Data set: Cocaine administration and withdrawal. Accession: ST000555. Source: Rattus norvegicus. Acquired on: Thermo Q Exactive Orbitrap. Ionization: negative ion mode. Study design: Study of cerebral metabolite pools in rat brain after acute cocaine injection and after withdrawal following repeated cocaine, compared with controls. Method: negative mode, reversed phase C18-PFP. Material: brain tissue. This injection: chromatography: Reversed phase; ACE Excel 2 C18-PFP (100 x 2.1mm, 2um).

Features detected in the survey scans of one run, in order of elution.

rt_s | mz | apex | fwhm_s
337 | 528.4 | 9.0e3 | 3
337 | 596.7 | 8.6e3 | 3
337 | 798.7 | 6.1e3 | 11
338 | 578.2 | 3.7e4 | 3
338 | 894.5 | 3.1e4 | 7
338 | 897.1 | 2.3e4 | 8
338 | 869.3 | 2.1e4 | 4
338 | 904.4 | 1.6e4 | 5
338 | 813.5 | 1.3e4 | 12
338 | 661.8 | 1.3e4 | 5
338 | 977.8 | 1.2e4 | 11
338 | 938.5 | 1.2e4 | 5
338 | 606.2 | 1.2e4 | 2
338 | 947.6 | 9.5e3 | 2
338 | 225.2 | 9.0e3 | 7
338 | 923.5 | 7.3e3 | 2
338 | 700.8 | 1.3e4 | 3
338 | 993.2 | 1.3e4 | 2
338 | 264.2 | 9.2e3 | 3
338 | 785.7 | 8.0e3 | 4
338 | 742.8 | 7.9e3 | 5
338 | 920.5 | 7.8e3 | 3
338 | 229.2 | 6.0e3 | 5
338 | 857.6 | 3.1e4 | 14
338 | 392.9 | 2.7e4 | 3
338 | 972.2 | 2.3e4 | 2
338 | 944.5 | 1.8e4 | 4
338 | 882.4 | 1.5e4 | 19
338 | 959.7 | 1.1e4 | 2
338 | 714.7 | 8.2e3 | 2
338 | 990.4 | 8.0e3 | 8
338 | 383.4 | 7.9e3 | 3
339 | 275.3 | 3.7e4 | 2
339 | 347.4 | 2.8e4 | 15
339 | 978.8 | 2.1e4 | 3
339 | 960.4 | 1.8e4 | 9
339 | 227.2 | 1.7e4 | 12
339 | 967.2 | 1.4e4 | 4
339 | 731.7 | 1.4e4 | 4
339 | 373.2 | 1.2e4 | 2
339 | 893.1 | 1.1e4 | 5
339 | 923.8 | 1.1e4 | 2
339 | 981.9 | 7.8e3 | 6
339 | 817.5 | 7.8e3 | 2
339 | 681.3 | 6.3e3 | 2
339 | 377.3 | 6.1e3 | 7
339 | 900.2 | 4.0e4 | 5
339 | 219.2 | 2.8e4 | 4
339 | 257.3 | 2.4e4 | 2
339 | 913.5 | 2.0e4 | 8
339 | 883.6 | 1.9e4 | 5
339 | 305.3 | 1.5e4 | 5
339 | 289.3 | 1.3e4 | 2
339 | 929.1 | 1.2e4 | 4
339 | 946.0 | 1.1e4 | 7
339 | 868.1 | 9.2e3 | 7
339 | 455.5 | 8.3e3 | 5
339 | 699.5 | 6.8e3 | 3
339 | 605.6 | 5.8e3 | 4
339 | 328.4 | 5.6e3 | 4
339 | 987.8 | 5.4e3 | 7
340 | 295.4 | 3.4e4 | 2
340 | 956.7 | 2.6e4 | 21
340 | 392.1 | 2.4e4 | 4
340 | 473.4 | 2.1e4 | 4
340 | 871.6 | 2.1e4 | 5
340 | 940.1 | 1.7e4 | 3
340 | 710.3 | 1.1e4 | 3
340 | 994.7 | 8.9e3 | 6
340 | 416.0 | 8.9e3 | 5
340 | 763.6 | 8.0e3 | 5
340 | 462.3 | 7.3e3 | 6
340 | 867.2 | 6.2e3 | 3
340 | 627.5 | 5.5e3 | 4
340 | 822.3 | 2.9e4 | 4
340 | 555.3 | 2.2e4 | 2
340 | 845.6 | 2.0e4 | 5
340 | 943.9 | 1.7e4 | 4
340 | 693.4 | 1.2e4 | 5
340 | 538.3 | 1.1e4 | 2
340 | 397.6 | 6.9e3 | 3
340 | 796.5 | 2.5e4 | 5
340 | 930.1 | 1.6e4 | 5
340 | 715.7 | 1.0e4 | 2
340 | 407.2 | 9.6e3 | 5
340 | 348.4 | 8.9e3 | 3
340 | 992.4 | 8.5e3 | 5
340 | 804.5 | 7.2e3 | 4
341 | 623.0 | 2.1e4 | 5
341 | 327.4 | 1.1e4 | 4
341 | 667.1 | 1.0e4 | 5
341 | 685.7 | 9.9e3 | 4
341 | 801.7 | 9.1e3 | 13
341 | 375.3 | 7.2e3 | 6
341 | 172.4 | 6.2e3 | 3
341 | 449.5 | 5.6e3 | 6
341 | 698.6 | 5.6e3 | 3
341 | 181.1 | 5.5e3 | 4
341 | 895.1 | 3.7e4 | 5
341 | 796.1 | 3.3e4 | 5
341 | 878.2 | 2.6e4 | 3
341 | 821.6 | 2.4e4 | 3
341 | 580.1 | 2.4e4 | 2
341 | 336.4 | 2.1e4 | 4
341 | 771.2 | 1.6e4 | 3
341 | 728.7 | 1.6e4 | 2
341 | 943.1 | 1.2e4 | 7
341 | 357.2 | 1.2e4 | 5
341 | 802.7 | 1.2e4 | 5
341 | 411.5 | 1.1e4 | 3
341 | 975.9 | 9.5e3 | 3
341 | 814.6 | 8.9e3 | 3
341 | 828.0 | 8.2e3 | 7
341 | 950.3 | 7.7e3 | 3
341 | 966.3 | 7.6e3 | 4
341 | 669.5 | 7.5e3 | 3
342 | 872.1 | 2.9e4 | 7
342 | 916.1 | 2.7e4 | 9
342 | 667.6 | 1.6e4 | 4
342 | 993.7 | 1.1e4 | 4
342 | 685.2 | 9.6e3 | 7
342 | 827.6 | 8.8e3 | 13
342 | 523.4 | 7.9e3 | 7
342 | 770.4 | 7.8e3 | 5
342 | 712.7 | 6.8e3 | 4
342 | 270.6 | 5.5e3 | 4
342 | 846.1 | 2.5e4 | 6
342 | 933.0 | 1.4e4 | 4
342 | 639.2 | 1.2e4 | 8
342 | 791.6 | 1.1e4 | 4
342 | 797.4 | 1.0e4 | 2
342 | 881.5 | 1.0e4 | 4
342 | 909.5 | 9.7e3 | 4
342 | 245.2 | 7.1e3 | 3
342 | 704.4 | 6.1e3 | 5
342 | 439.4 | 5.8e3 | 9
343 | 986.1 | 1.7e4 | 4
343 | 251.2 | 9.9e3 | 5
343 | 852.2 | 8.7e3 | 5
343 | 842.5 | 8.3e3 | 6
343 | 804.8 | 7.3e3 | 6
343 | 575.5 | 6.0e3 | 5
343 | 957.1 | 2.6e4 | 5
343 | 583.8 | 1.8e4 | 3
343 | 335.4 | 1.7e4 | 2
343 | 666.7 | 1.6e4 | 3
343 | 912.7 | 1.5e4 | 5
343 | 269.3 | 1.5e4 | 3
343 | 543.4 | 1.1e4 | 3
343 | 762.8 | 8.3e3 | 3
343 | 536.5 | 7.3e3 | 6
343 | 374.6 | 6.3e3 | 3
343 | 655.6 | 6.2e3 | 3
343 | 917.4 | 3.5e4 | 5
343 | 560.6 | 3.4e4 | 15
343 | 421.4 | 1.2e4 | 5
343 | 677.2 | 9.9e3 | 3
343 | 597.7 | 6.1e3 | 6
343 | 641.5 | 5.9e3 | 4
344 | 959.2 | 1.2e4 | 3
344 | 965.6 | 1.2e4 | 2
344 | 925.2 | 1.1e4 | 5
344 | 974.6 | 1.1e4 | 4
344 | 343.3 | 1.1e4 | 3
344 | 422.1 | 9.3e3 | 3
344 | 444.2 | 7.1e3 | 3
344 | 482.5 | 6.7e3 | 7
344 | 716.6 | 6.6e3 | 3
344 | 705.3 | 6.5e3 | 2
344 | 574.4 | 6.5e3 | 2
344 | 249.2 | 6.1e3 | 6
344 | 137.0 | 5.4e3 | 14
344 | 732.7 | 1.0e4 | 3
344 | 907.4 | 8.8e3 | 4
344 | 772.5 | 7.6e3 | 5
344 | 349.2 | 7.2e3 | 2
344 | 879.6 | 7.2e3 | 5
344 | 399.4 | 7.1e3 | 5
344 | 840.6 | 6.4e3 | 5
344 | 306.4 | 6.3e3 | 5
344 | 963.3 | 6.3e3 | 3
344 | 498.7 | 5.5e3 | 5
345 | 496.4 | 2.0e4 | 2
345 | 690.2 | 1.3e4 | 2
345 | 920.0 | 1.2e4 | 6
345 | 651.2 | 1.2e4 | 3
345 | 977.3 | 1.1e4 | 3
345 | 410.4 | 1.1e4 | 3
345 | 828.6 | 1.0e4 | 8
345 | 675.9 | 9.7e3 | 3
345 | 616.6 | 8.7e3 | 3
345 | 682.3 | 8.4e3 | 5
345 | 711.5 | 8.4e3 | 8
345 | 448.6 | 8.2e3 | 3
345 | 394.4 | 7.9e3 | 3
345 | 738.2 | 7.9e3 | 3
345 | 493.5 | 6.9e3 | 8
345 | 639.9 | 6.9e3 | 3
345 | 997.2 | 6.7e3 | 4
345 | 521.5 | 6.0e3 | 4
